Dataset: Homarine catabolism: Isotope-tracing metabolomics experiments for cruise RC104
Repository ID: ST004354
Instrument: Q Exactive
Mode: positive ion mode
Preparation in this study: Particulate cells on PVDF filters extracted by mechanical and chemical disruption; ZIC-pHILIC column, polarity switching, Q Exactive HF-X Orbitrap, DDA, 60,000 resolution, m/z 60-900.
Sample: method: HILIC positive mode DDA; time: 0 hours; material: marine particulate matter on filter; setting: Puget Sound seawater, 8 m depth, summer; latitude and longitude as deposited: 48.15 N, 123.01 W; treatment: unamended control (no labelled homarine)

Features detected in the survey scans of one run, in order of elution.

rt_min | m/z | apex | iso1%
5.06 | 187.1262 | 8.7e3 | -
5.09 | 186.1851 | 1.0e4 | -
5.09 | 125.0903 | 7.4e3 | -
5.13 | 213.0937 | 7.2e3 | -
5.16 | 536.1649 | 1.1e4 | -
5.16 | 236.0731 | 9.6e3 | -
5.18 | 324.2165 | 1.2e4 | -
5.18 | 138.0912 | 6.6e3 | -
5.21 | 182.0811 | 4.3e4 | -
5.21 | 404.0317 | 1.2e4 | -
5.21 | 349.1436 | 8.9e3 | -
5.21 | 231.0837 | 8.6e3 | -
5.21 | 213.0943 | 8.1e3 | -
5.21 | 148.0961 | 7.4e3 | -
5.21 | 268.1540 | 6.7e3 | -
5.23 | 96.0448 | 3.0e4 | -
5.23 | 242.2224 | 2.2e4 | -
5.23 | 198.0793 | 2.0e4 | -
5.23 | 119.0354 | 1.9e4 | -
5.23 | 208.9182 | 1.4e4 | -
5.23 | 300.9975 | 1.3e4 | -
5.23 | 131.0427 | 1.2e4 | -
5.26 | 192.9443 | 2.9e4 | -
5.26 | 209.0518 | 2.2e4 | -
5.26 | 277.9216 | 1.7e4 | -
5.26 | 154.1185 | 8.5e3 | -
5.28 | 319.0543 | 2.2e4 | -
5.28 | 191.1389 | 8.5e3 | -
5.28 | 347.1492 | 7.5e3 | -
5.30 | 242.1384 | 1.8e4 | -
5.30 | 157.1698 | 1.3e4 | -
5.30 | 168.0253 | 1.2e4 | -
5.30 | 158.0963 | 8.3e3 | -
5.30 | 213.1465 | 7.1e3 | -
5.30 | 324.0734 | 6.5e3 | -
5.33 | 123.9408 | 2.3e4 | -
5.33 | 129.0659 | 8.9e3 | -
5.33 | 385.3613 | 7.0e3 | -
5.35 | 305.2260 | 1.2e4 | -
5.35 | 216.0201 | 9.6e3 | -
5.35 | 199.1691 | 7.7e3 | -
5.35 | 115.0867 | 6.6e3 | -
5.38 | 362.8990 | 9.9e3 | -
5.38 | 289.1754 | 8.3e3 | -
5.40 | 104.0372 | 1.4e4 | -
5.40 | 281.1468 | 1.4e4 | -
5.42 | 224.1279 | 1.1e4 | -
5.42 | 293.8955 | 9.8e3 | -
5.42 | 94.0530 | 9.8e3 | -
5.42 | 147.9836 | 8.4e3 | -
5.42 | 225.0292 | 6.9e3 | -
5.45 | 317.2180 | 2.8e4 | -
5.45 | 116.1071 | 2.1e4 | -
5.45 | 225.1959 | 7.5e3 | -
5.45 | 420.3313 | 7.4e3 | -
5.45 | 130.1226 | 7.3e3 | -
5.45 | 163.0752 | 7.3e3 | -
5.47 | 610.1831 | 8.5e3 | -
5.47 | 202.1072 | 7.2e3 | -
5.50 | 124.0412 | 2.8e4 | -
5.50 | 427.1076 | 9.3e3 | -
5.50 | 124.0757 | 7.2e3 | -
5.50 | 226.2104 | 6.8e3 | -
5.57 | 230.0591 | 1.0e4 | -
5.57 | 93.0344 | 8.5e3 | -
5.62 | 218.1385 | 1.9e4 | -
5.65 | 520.3547 | 2.2e4 | -
5.65 | 268.1540 | 6.7e3 | -
5.65 | 399.3576 | 6.6e3 | -
5.67 | 212.1432 | 4.1e4 | -
5.67 | 148.9933 | 2.5e4 | -
5.67 | 165.1385 | 9.8e3 | -
5.69 | 246.1446 | 8.6e3 | -
5.74 | 312.2292 | 9.9e3 | -
5.74 | 179.0351 | 6.6e3 | -
5.76 | 279.1588 | 1.4e4 | -
5.76 | 235.0801 | 1.3e4 | -
5.79 | 213.0942 | 7.5e3 | -
5.81 | 332.1852 | 1.1e4 | -
5.81 | 220.1178 | 8.3e3 | -
5.81 | 399.3940 | 8.0e3 | -
5.81 | 138.4751 | 6.9e3 | -
5.86 | 234.1850 | 2.0e4 | -
5.86 | 176.0351 | 1.7e4 | -
5.89 | 188.1280 | 7.6e3 | -
5.91 | 200.0487 | 2.7e4 | -
5.91 | 196.0828 | 1.3e4 | -
5.94 | 493.3266 | 9.5e3 | -
5.96 | 304.2842 | 9.2e3 | -
5.96 | 190.0497 | 8.9e3 | -
5.96 | 138.0844 | 8.3e3 | -
5.96 | 171.0797 | 7.2e3 | -
5.98 | 344.2985 | 9.2e3 | -
6.01 | 82.0531 | 1.3e4 | -
6.01 | 371.3264 | 1.3e4 | -
6.01 | 288.2893 | 1.2e4 | -
6.01 | 229.1990 | 1.2e4 | -
6.01 | 313.1430 | 1.0e4 | -
6.01 | 95.0494 | 8.7e3 | -
6.01 | 261.1436 | 7.1e3 | -
